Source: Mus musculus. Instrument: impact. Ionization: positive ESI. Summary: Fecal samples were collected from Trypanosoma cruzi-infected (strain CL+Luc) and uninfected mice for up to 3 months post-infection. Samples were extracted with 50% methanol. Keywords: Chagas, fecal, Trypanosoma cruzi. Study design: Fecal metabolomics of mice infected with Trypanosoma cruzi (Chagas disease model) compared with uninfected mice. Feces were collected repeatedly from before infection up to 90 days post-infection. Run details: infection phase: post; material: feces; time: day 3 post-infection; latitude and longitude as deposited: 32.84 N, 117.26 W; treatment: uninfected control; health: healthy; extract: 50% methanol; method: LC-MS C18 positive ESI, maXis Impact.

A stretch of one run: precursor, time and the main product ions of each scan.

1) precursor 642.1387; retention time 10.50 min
{"mz": [117.095,175.136,389.253,433.276,447.293,467.308,505.332,563.377,621.420,639.099],
 "intensity": [678,665,886,747,1000,635,729,817,777,734]}

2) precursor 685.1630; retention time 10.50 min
{"mz": [117.095,175.137,388.246,389.253,409.269,417.269,438.288,446.290,447.292,475.308],
 "intensity": [715,934,932,848,911,873,664,813,857,1000]}

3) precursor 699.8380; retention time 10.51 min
{"mz": [117.095,389.251,409.269,410.258,439.280,447.293,468.299,497.323,677.796,697.462],
 "intensity": [752,738,635,943,1000,672,946,640,847,680]}

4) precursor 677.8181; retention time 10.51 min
{"mz": [115.080,117.095,175.136,447.293,658.116,674.943,675.195,675.447,675.697,675.944],
 "intensity": [217,357,312,226,212,708,700,1000,402,284]}

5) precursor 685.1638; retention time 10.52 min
{"mz": [117.095,380.249,388.246,389.254,417.267,438.290,446.287,447.294,453.298,475.309],
 "intensity": [739,567,670,622,1000,813,884,823,531,807]}

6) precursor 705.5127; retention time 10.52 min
{"mz": [439.281,447.294,467.309,468.299,621.416,679.458,701.801,702.138,702.471,702.810],
 "intensity": [211,249,295,211,213,218,551,1000,861,278]}

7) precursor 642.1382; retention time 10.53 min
{"mz": [389.252,409.268,433.279,447.294,460.303,505.340,518.344,621.416,639.097,639.437],
 "intensity": [520,589,767,931,678,1000,570,567,546,495]}

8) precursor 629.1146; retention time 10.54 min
{"mz": [117.096,380.248,389.253,409.268,438.292,447.293,467.310,505.336,563.376,621.420],
 "intensity": [504,479,686,412,563,1000,498,854,697,902]}

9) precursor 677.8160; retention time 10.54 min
{"mz": [117.095,157.126,389.254,447.295,453.295,621.421,674.947,675.195,675.448,675.698],
 "intensity": [529,288,292,343,305,290,642,766,1000,401]}

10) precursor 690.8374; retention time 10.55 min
{"mz": [117.095,447.296,687.128,687.463,687.799,688.131,688.466,688.715,688.966,689.215],
 "intensity": [303,363,323,618,490,297,840,1000,853,541]}

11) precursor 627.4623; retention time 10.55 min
{"mz": [117.095,380.250,389.253,409.267,438.288,447.295,467.310,505.338,563.377,621.418],
 "intensity": [370,470,754,407,589,1000,519,744,778,673]}

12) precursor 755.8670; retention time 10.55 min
{"mz": [117.094,424.275,505.335,526.349,677.799,692.806,736.166,741.168,741.505,753.509],
 "intensity": [1000,897,764,747,976,741,737,880,897,757]}

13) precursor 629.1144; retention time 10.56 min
{"mz": [175.137,389.253,409.269,438.290,447.294,467.311,496.336,505.337,563.379,621.419],
 "intensity": [387,737,542,502,1000,445,431,733,670,758]}

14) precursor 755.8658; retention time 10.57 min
{"mz": [99.084,117.095,175.137,381.238,395.256,677.463,677.795,678.130,692.472,741.156],
 "intensity": [920,661,622,725,614,1000,748,637,635,649]}

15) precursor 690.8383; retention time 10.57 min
{"mz": [447.293,475.308,687.126,687.462,687.798,688.135,688.468,688.716,688.966,689.218],
 "intensity": [209,187,398,485,559,211,743,1000,701,450]}

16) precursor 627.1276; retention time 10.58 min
{"mz": [380.247,389.252,409.271,438.289,447.295,467.312,496.332,505.338,563.377,621.419],
 "intensity": [448,807,591,614,993,447,499,641,661,1000]}

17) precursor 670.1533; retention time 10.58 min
{"mz": [117.095,389.251,395.252,409.268,424.276,447.295,453.294,467.311,482.318,511.339],
 "intensity": [760,748,1000,833,999,910,908,768,714,788]}

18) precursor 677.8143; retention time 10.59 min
{"mz": [117.095,424.274,447.294,482.315,505.334,563.379,621.417,674.948,675.201,675.444],
 "intensity": [704,662,1000,672,687,711,749,656,970,790]}

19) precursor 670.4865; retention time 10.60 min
{"mz": [117.095,380.248,395.250,409.269,419.263,424.274,447.295,453.296,467.310,482.317],
 "intensity": [642,568,694,807,678,1000,865,728,646,805]}

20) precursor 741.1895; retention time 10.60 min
{"mz": [99.085,117.096,157.125,175.136,432.271,461.292,505.335,677.452,737.491,739.491],
 "intensity": [736,904,854,951,713,725,687,694,856,1000]}

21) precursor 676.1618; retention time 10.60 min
{"mz": [117.096,389.253,409.268,424.273,447.293,453.295,505.336,621.420,673.121,673.461],
 "intensity": [835,799,774,894,904,788,1000,770,880,829]}

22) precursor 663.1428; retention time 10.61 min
{"mz": [108.090,115.080,117.094,175.138,389.251,447.297,489.324,505.338,621.420,661.463],
 "intensity": [704,603,1000,756,755,955,644,681,669,635]}

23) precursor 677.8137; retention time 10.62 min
{"mz": [389.251,395.251,409.269,424.272,447.292,453.293,505.335,563.377,651.429,675.197],
 "intensity": [793,756,1000,809,860,934,985,757,789,848]}

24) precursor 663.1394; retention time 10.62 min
{"mz": [117.095,157.124,233.176,389.251,431.281,447.292,505.337,563.377,621.419,661.465],
 "intensity": [1000,648,641,777,608,721,818,703,878,630]}

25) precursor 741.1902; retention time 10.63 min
{"mz": [117.096,175.137,432.272,438.288,447.294,490.312,519.339,726.487,737.501,739.490],
 "intensity": [806,847,682,745,1000,899,662,789,963,684]}

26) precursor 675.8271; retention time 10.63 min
{"mz": [389.254,424.271,438.291,447.294,453.297,482.313,563.375,672.790,673.122,673.456],
 "intensity": [802,813,799,960,923,986,784,1000,920,878]}

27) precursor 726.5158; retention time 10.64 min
{"mz": [117.095,409.268,467.310,621.411,677.456,677.802,678.133,706.813,707.146,723.487],
 "intensity": [1000,700,637,760,844,913,781,646,742,817]}

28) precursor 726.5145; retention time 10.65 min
{"mz": [117.096,157.125,439.278,447.295,453.292,511.335,677.454,677.791,707.143,723.485],
 "intensity": [1000,453,602,488,699,450,458,464,521,452]}

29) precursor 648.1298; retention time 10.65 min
{"mz": [108.090,117.094,175.135,389.252,447.296,505.333,621.414,628.762,629.094,644.775],
 "intensity": [957,1000,675,725,863,876,562,571,768,577]}

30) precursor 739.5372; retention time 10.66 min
{"mz": [432.270,519.333,679.461,735.823,736.157,736.247,736.495,736.826,737.159,737.501],
 "intensity": [167,166,165,884,1000,393,910,368,174,281]}

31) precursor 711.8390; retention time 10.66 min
{"mz": [117.094,447.300,663.116,692.139,692.468,692.799,708.145,709.471,709.974,710.233],
 "intensity": [562,575,883,865,1000,664,598,644,909,902]}

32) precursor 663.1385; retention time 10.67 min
{"mz": [117.095,175.136,380.251,389.254,433.281,438.290,447.294,505.335,563.376,621.420],
 "intensity": [665,582,536,533,666,517,1000,573,706,642]}

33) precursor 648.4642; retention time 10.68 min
{"mz": [117.095,175.138,389.253,438.287,447.292,467.315,496.333,505.337,563.380,621.421],
 "intensity": [702,556,875,791,857,502,573,1000,642,746]}

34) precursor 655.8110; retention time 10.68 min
{"mz": [117.095,402.263,409.270,431.283,438.288,447.292,460.306,467.311,653.182,653.435],
 "intensity": [696,729,1000,903,772,697,669,672,798,966]}

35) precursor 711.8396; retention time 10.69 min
{"mz": [117.095,233.179,389.253,447.294,475.308,663.123,692.469,692.805,709.987,710.235],
 "intensity": [605,631,629,895,629,618,837,612,626,1000]}

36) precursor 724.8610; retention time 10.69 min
{"mz": [117.095,410.260,468.302,526.344,679.462,721.149,721.488,721.818,722.158,722.490],
 "intensity": [181,182,204,190,190,695,1000,509,318,213]}

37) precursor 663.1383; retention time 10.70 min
{"mz": [117.095,389.254,431.280,433.279,438.291,447.295,460.305,505.337,563.379,621.421],
 "intensity": [713,829,743,778,827,921,914,730,740,1000]}

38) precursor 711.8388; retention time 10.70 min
{"mz": [117.095,157.126,175.138,446.286,447.293,475.306,663.121,679.463,709.990,710.235],
 "intensity": [535,558,610,860,593,535,674,734,681,1000]}

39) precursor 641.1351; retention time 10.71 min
{"mz": [117.094,380.249,389.254,409.268,438.291,438.792,447.292,467.312,496.331,525.351],
 "intensity": [522,612,696,1000,826,418,727,790,427,464]}

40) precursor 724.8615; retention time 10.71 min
{"mz": [381.239,438.290,447.293,468.301,497.325,721.150,721.486,721.821,722.157,722.483],
 "intensity": [228,224,211,200,201,707,1000,727,385,262]}

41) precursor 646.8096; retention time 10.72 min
{"mz": [117.095,389.255,409.268,438.289,447.293,467.312,505.337,563.380,621.418,643.774],
 "intensity": [538,729,708,683,1000,821,835,710,855,777]}

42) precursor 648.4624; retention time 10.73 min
{"mz": [380.248,389.251,409.269,447.294,467.311,505.337,563.376,621.417,645.679,645.926],
 "intensity": [539,572,684,1000,691,908,819,700,682,612]}

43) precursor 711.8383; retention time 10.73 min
{"mz": [117.095,417.263,438.289,446.284,447.293,475.308,505.334,563.377,679.461,710.232],
 "intensity": [1000,668,718,760,903,620,765,623,744,596]}

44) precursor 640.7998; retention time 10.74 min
{"mz": [117.094,351.227,380.248,389.252,409.267,438.287,447.295,467.311,496.331,505.336],
 "intensity": [577,498,812,842,919,1000,770,898,610,492]}

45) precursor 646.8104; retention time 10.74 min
{"mz": [380.248,389.252,409.269,438.290,447.293,467.310,496.331,505.335,563.375,621.418],
 "intensity": [604,783,626,771,1000,647,639,802,740,828]}

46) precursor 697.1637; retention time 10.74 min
{"mz": [108.090,117.094,186.127,447.293,505.328,563.378,677.458,677.794,678.455,679.457],
 "intensity": [531,1000,493,799,487,497,724,907,555,866]}

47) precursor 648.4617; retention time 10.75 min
{"mz": [389.252,438.291,447.294,467.312,563.375,621.419,645.429,645.681,645.928,646.181],
 "intensity": [596,693,852,533,695,717,915,1000,924,535]}

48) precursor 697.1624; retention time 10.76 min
{"mz": [389.253,424.272,447.295,467.313,482.320,496.333,505.336,621.417,648.446,679.463],
 "intensity": [725,643,1000,633,630,619,951,662,663,844]}

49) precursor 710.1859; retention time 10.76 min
{"mz": [117.096,389.255,446.290,447.293,621.420,679.465,706.479,706.809,707.144,707.479],
 "intensity": [356,387,372,393,367,416,457,887,1000,409]}

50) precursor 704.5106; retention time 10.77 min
{"mz": [389.252,409.272,417.266,438.292,446.287,447.294,504.331,648.111,648.447,648.781],
 "intensity": [613,606,691,641,797,687,654,1000,859,578]}

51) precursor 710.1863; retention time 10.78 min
{"mz": [417.267,446.288,447.296,505.340,621.419,679.461,706.481,706.809,707.148,707.479],
 "intensity": [339,397,429,324,330,403,446,1000,795,466]}

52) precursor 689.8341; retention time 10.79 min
{"mz": [117.096,395.255,409.269,419.266,424.276,438.293,447.295,453.299,467.311,482.316],
 "intensity": [681,776,927,733,1000,695,673,781,797,935]}

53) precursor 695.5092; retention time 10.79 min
{"mz": [389.255,409.271,424.276,467.313,482.315,621.423,648.112,679.461,692.471,692.813],
 "intensity": [473,482,708,542,501,527,459,629,1000,548]}

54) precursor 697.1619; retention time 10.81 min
{"mz": [117.095,389.251,424.275,438.289,447.290,453.295,467.312,482.319,511.339,679.462],
 "intensity": [783,740,764,1000,737,875,767,947,764,795]}

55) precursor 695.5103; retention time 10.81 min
{"mz": [389.253,447.293,453.296,482.319,621.422,679.463,692.466,692.960,693.212,693.461],
 "intensity": [705,775,812,653,623,788,1000,642,611,660]}

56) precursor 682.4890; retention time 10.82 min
{"mz": [447.293,662.788,663.120,663.450,678.947,679.199,679.455,680.463,680.712,680.972],
 "intensity": [320,456,324,299,1000,440,640,528,432,283]}

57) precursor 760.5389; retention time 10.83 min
{"mz": [99.085,432.274,648.448,696.810,697.149,711.820,712.152,758.008,758.257,758.516],
 "intensity": [603,577,644,890,833,1000,601,786,552,748]}

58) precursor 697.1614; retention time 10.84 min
{"mz": [389.252,419.264,447.293,453.294,482.316,505.337,511.336,563.376,679.459],
 "intensity": [714,771,1000,973,758,747,769,738,770]}

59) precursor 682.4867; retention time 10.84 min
{"mz": [117.095,433.276,489.321,505.334,678.949,679.198,679.454,680.463,680.719,680.966],
 "intensity": [649,492,448,465,1000,622,855,682,691,625]}

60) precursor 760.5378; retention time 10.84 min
{"mz": [117.096,409.265,461.293,696.806,697.143,697.470,711.816,745.841,758.014,758.516],
 "intensity": [638,648,632,1000,810,602,590,640,720,664]}

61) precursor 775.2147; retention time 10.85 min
{"mz": [409.266,467.315,496.325,505.335,621.415,696.810,697.143,697.476,760.174,760.513],
 "intensity": [624,521,565,518,615,681,532,620,838,1000]}

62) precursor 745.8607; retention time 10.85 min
{"mz": [447.288,482.315,563.376,696.804,697.144,697.480,726.158,726.492,726.825,743.501],
 "intensity": [315,334,391,534,1000,653,462,754,427,315]}

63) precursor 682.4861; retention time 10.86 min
{"mz": [175.136,389.254,447.294,505.333,563.376,665.443,678.948,679.458,680.466,680.969],
 "intensity": [435,538,606,455,471,505,694,1000,615,444]}

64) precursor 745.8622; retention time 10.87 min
{"mz": [117.094,395.250,439.278,453.297,497.323,696.802,697.141,697.472,709.468,726.489],
 "intensity": [669,422,348,412,460,816,618,1000,351,724]}

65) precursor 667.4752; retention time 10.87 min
{"mz": [117.095,389.250,438.290,447.294,563.378,621.418,648.109,648.444,648.777,663.789],
 "intensity": [328,332,312,271,300,265,869,1000,541,312]}

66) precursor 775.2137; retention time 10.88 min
{"mz": [438.289,467.311,512.325,621.419,697.148,745.495,746.178,760.181,760.511,760.862],
 "intensity": [416,444,418,395,433,479,499,1000,766,429]}

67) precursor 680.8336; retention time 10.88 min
{"mz": [447.293,677.456,677.708,677.790,677.960,678.129,678.210,678.456,678.700,678.952],
 "intensity": [157,625,1000,165,770,174,521,426,324,227]}

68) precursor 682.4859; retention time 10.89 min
{"mz": [117.095,389.252,433.280,447.293,489.324,563.377,621.416,665.442,679.457,680.465],
 "intensity": [555,580,512,577,583,513,746,530,1000,711]}

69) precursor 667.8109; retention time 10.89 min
{"mz": [117.096,389.252,409.267,438.290,447.297,467.305,621.419,648.106,648.443,648.775],
 "intensity": [571,461,468,586,1000,670,584,856,794,473]}

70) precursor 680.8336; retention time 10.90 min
{"mz": [389.253,433.278,563.374,677.458,677.708,677.959,678.210,678.454,678.694,678.949],
 "intensity": [153,147,147,567,1000,631,462,344,262,193]}

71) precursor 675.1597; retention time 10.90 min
{"mz": [380.249,389.250,402.259,409.270,431.281,438.289,447.294,460.300,467.310,489.322],
 "intensity": [730,699,921,696,926,971,866,1000,629,681]}

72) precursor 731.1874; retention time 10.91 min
{"mz": [175.136,447.296,475.310,682.131,682.459,682.803,683.136,711.485,711.817,712.143],
 "intensity": [507,527,527,809,915,924,727,1000,645,509]}

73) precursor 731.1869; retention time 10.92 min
{"mz": [117.093,175.135,446.286,447.297,682.133,682.464,682.803,683.138,711.480,728.503],
 "intensity": [482,547,474,495,657,1000,621,553,555,660]}

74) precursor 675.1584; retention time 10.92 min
{"mz": [389.253,402.261,409.269,431.281,433.277,438.290,447.294,460.302,489.323,518.343],
 "intensity": [679,587,905,815,619,1000,789,870,636,623]}

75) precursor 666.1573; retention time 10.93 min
{"mz": [389.251,438.290,447.295,467.307,505.333,563.378,621.413,662.787,663.118,663.448],
 "intensity": [685,583,667,503,455,484,493,814,1000,687]}

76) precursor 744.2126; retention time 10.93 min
{"mz": [389.254,409.269,410.262,447.295,468.301,682.468,740.496,740.828,741.167,741.498],
 "intensity": [305,308,301,303,353,308,950,1000,903,483]}

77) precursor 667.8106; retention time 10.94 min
{"mz": [380.251,389.254,409.270,438.291,447.295,467.312,496.335,505.338,563.378,621.422],
 "intensity": [642,999,861,880,1000,656,603,772,679,915]}

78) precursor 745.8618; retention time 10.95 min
{"mz": [447.296,467.312,468.307,496.333,497.330,555.363,679.468,730.831,731.169,737.501],
 "intensity": [992,663,894,744,785,781,705,1000,689,739]}

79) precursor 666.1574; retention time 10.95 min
{"mz": [380.249,389.254,438.290,447.294,467.312,496.332,505.337,563.380,621.421,663.120],
 "intensity": [821,768,883,993,787,1000,871,774,778,829]}

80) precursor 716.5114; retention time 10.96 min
{"mz": [667.459,667.794,696.814,697.148,697.477,713.983,714.237,714.488,714.734,714.979],
 "intensity": [322,434,553,524,418,679,871,1000,520,781]}

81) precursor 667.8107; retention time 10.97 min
{"mz": [380.250,389.254,409.270,438.291,447.295,467.312,496.333,505.337,563.378,621.420],
 "intensity": [480,781,739,860,1000,652,556,691,713,787]}

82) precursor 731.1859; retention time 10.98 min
{"mz": [389.255,409.272,417.269,446.294,447.297,475.308,504.329,621.419,667.796,682.470],
 "intensity": [939,683,802,642,799,848,1000,673,761,677]}

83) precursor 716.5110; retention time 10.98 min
{"mz": [438.294,453.298,667.463,667.795,668.129,713.989,714.230,714.484,714.739,714.987],
 "intensity": [338,318,295,544,343,924,970,1000,644,478]}

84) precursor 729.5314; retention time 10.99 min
{"mz": [117.096,389.253,446.288,467.312,505.337,682.467,725.824,726.157,726.496,726.834],
 "intensity": [370,369,362,440,549,415,554,911,1000,480]}

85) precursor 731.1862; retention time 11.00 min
{"mz": [389.253,409.269,446.284,447.294,475.307,475.807,505.334,533.348,679.459,716.495],
 "intensity": [830,770,807,846,1000,683,844,729,639,669]}

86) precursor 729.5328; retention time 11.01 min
{"mz": [117.095,409.267,446.287,447.293,475.306,563.374,725.821,726.153,726.493,726.824],
 "intensity": [408,369,343,526,344,437,819,623,1000,343]}

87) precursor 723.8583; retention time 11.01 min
{"mz": [417.265,446.289,447.294,475.304,504.331,667.454,667.792,668.122,668.460,721.480],
 "intensity": [325,377,245,331,282,895,1000,510,352,360]}

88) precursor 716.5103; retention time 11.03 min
{"mz": [424.275,438.291,447.292,453.295,667.791,713.983,714.232,714.484,714.734,714.986],
 "intensity": [385,375,430,421,583,745,1000,921,647,445]}

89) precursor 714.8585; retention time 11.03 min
{"mz": [117.095,424.274,447.295,453.296,482.320,667.461,667.790,668.125,711.484,711.818],
 "intensity": [513,489,438,687,539,1000,930,438,632,706]}

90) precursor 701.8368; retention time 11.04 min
{"mz": [86.101,115.079,682.131,682.467,682.800,683.148,698.977,699.230,699.478,699.722],
 "intensity": [211,195,1000,890,631,272,227,354,504,191]}

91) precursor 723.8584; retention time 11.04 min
{"mz": [446.285,475.312,667.458,667.790,668.123,668.462,701.478,701.815,702.146,721.481],
 "intensity": [264,268,1000,827,581,306,439,649,402,335]}

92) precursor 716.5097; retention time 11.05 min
{"mz": [395.253,447.295,453.297,496.329,667.795,713.981,714.233,714.487,714.739,714.989],
 "intensity": [340,345,336,385,360,551,893,1000,479,330]}

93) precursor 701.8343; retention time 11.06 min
{"mz": [389.254,447.297,682.133,682.472,682.798,698.979,699.227,699.477,699.727,699.976],
 "intensity": [333,382,961,1000,446,415,794,740,387,335]}

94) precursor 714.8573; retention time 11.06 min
{"mz": [395.250,419.267,424.276,447.298,563.381,667.459,667.794,668.122,709.475,711.823],
 "intensity": [639,627,682,592,736,1000,966,660,623,625]}

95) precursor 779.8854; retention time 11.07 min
{"mz": [505.335,667.456,667.800,716.158,716.488,716.824,717.155,730.829,731.166,731.509],
 "intensity": [393,672,549,732,1000,529,459,559,865,369]}

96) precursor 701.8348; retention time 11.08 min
{"mz": [117.094,460.299,505.334,525.353,679.461,682.132,682.459,698.976,699.222,699.475],
 "intensity": [620,514,552,466,514,530,746,801,998,1000]}

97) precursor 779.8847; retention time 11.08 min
{"mz": [496.331,577.870,667.456,667.788,716.155,716.484,730.822,731.502,731.844,764.851],
 "intensity": [722,514,989,750,1000,540,540,690,553,521]}

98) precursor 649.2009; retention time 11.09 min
{"mz": [108.089,117.094,175.134,389.251,447.293,645.680,645.927,646.453,646.966,647.442],
 "intensity": [990,457,675,522,439,518,814,597,711,1000]}

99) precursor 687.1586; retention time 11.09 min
{"mz": [117.096,389.249,447.295,667.455,667.788,668.123,668.461,670.952,671.189,683.470],
 "intensity": [56,61,59,864,1000,600,168,57,56,84]}

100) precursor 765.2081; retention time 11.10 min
{"mz": [667.453,701.815,716.154,716.492,716.822,717.152,745.833,761.515,762.284,762.511],
 "intensity": [314,254,1000,943,454,298,266,321,219,272]}

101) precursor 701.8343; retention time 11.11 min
{"mz": [117.095,409.269,431.278,447.293,460.301,518.346,679.459,698.971,699.232,699.473],
 "intensity": [704,839,1000,914,687,675,798,704,889,948]}

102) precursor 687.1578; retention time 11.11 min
{"mz": [117.095,409.263,563.378,667.457,667.793,668.123,668.465,668.804,670.944,671.198],
 "intensity": [123,140,112,1000,944,631,243,101,110,105]}

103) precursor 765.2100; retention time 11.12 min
{"mz": [395.254,453.297,526.343,701.480,716.159,716.489,716.823,745.838,761.767,762.008],
 "intensity": [518,494,482,540,855,1000,935,705,525,731]}

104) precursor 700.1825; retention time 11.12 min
{"mz": [389.252,447.293,467.311,489.325,679.460,696.712,696.961,697.141,697.214,697.476],
 "intensity": [522,520,590,599,593,1000,594,898,814,760]}

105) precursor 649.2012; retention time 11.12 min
{"mz": [108.089,115.080,117.093,133.089,175.136,403.247,417.263,645.696,645.919,647.438],
 "intensity": [619,401,380,415,489,331,359,370,331,1000]}

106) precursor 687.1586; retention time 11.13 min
{"mz": [117.096,409.266,438.291,447.296,467.309,496.330,667.456,667.794,668.126,679.463],
 "intensity": [268,279,278,392,303,303,1000,869,646,276]}

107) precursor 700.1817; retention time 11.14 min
{"mz": [402.264,409.268,431.279,460.305,496.333,696.716,696.965,697.149,697.217,697.468],
 "intensity": [311,381,401,384,362,849,1000,450,528,489]}

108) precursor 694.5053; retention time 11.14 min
{"mz": [402.263,431.285,438.292,447.297,460.303,467.311,691.975,692.218,692.467,692.967],
 "intensity": [581,659,934,562,594,674,792,801,1000,586]}

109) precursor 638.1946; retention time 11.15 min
{"mz": [176.070,417.267,424.282,490.322,569.377,634.661,635.409,636.440],
 "intensity": [382,583,558,463,784,1000,799,543]}

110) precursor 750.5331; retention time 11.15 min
{"mz": [446.285,687.143,701.484,701.814,702.150,702.480,730.833,731.171,731.505,747.174],
 "intensity": [246,244,391,783,1000,352,597,341,313,219]}

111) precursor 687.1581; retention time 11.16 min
{"mz": [409.269,438.289,447.293,467.311,563.375,621.420,667.458,667.795,679.460,685.457],
 "intensity": [666,629,735,718,587,621,1000,973,692,732]}

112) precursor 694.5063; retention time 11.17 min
{"mz": [402.262,409.271,431.281,460.305,467.313,489.323,691.967,692.221,692.465,692.726],
 "intensity": [607,555,713,606,604,684,750,1000,975,532]}

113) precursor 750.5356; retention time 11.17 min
{"mz": [117.096,446.290,686.801,687.143,701.478,701.814,702.143,730.833,731.500,748.536],
 "intensity": [406,515,459,487,1000,961,663,428,414,421]}

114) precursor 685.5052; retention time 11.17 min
{"mz": [389.253,409.270,438.289,447.296,467.312,679.459,682.132,682.202,682.463,682.802],
 "intensity": [299,273,283,306,345,349,335,282,1000,340]}

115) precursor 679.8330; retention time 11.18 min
{"mz": [380.247,389.250,409.269,438.291,447.295,467.309,467.814,496.332,505.333,525.351],
 "intensity": [519,586,810,1000,807,593,399,572,539,414]}

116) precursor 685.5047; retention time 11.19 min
{"mz": [409.269,438.291,447.293,467.309,505.333,563.377,621.418,679.463,682.459,682.802],
 "intensity": [594,763,537,645,481,501,498,581,1000,449]}

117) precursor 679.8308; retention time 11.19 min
{"mz": [380.248,389.254,409.269,409.771,438.289,438.789,447.294,467.308,467.818,496.332],
 "intensity": [639,800,936,479,1000,475,532,789,479,591]}

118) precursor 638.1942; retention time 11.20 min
{"mz": [115.081,395.250,460.298,475.308,489.312,554.881,570.367,635.404,635.441],
 "intensity": [616,681,558,580,645,826,645,928,1000]}
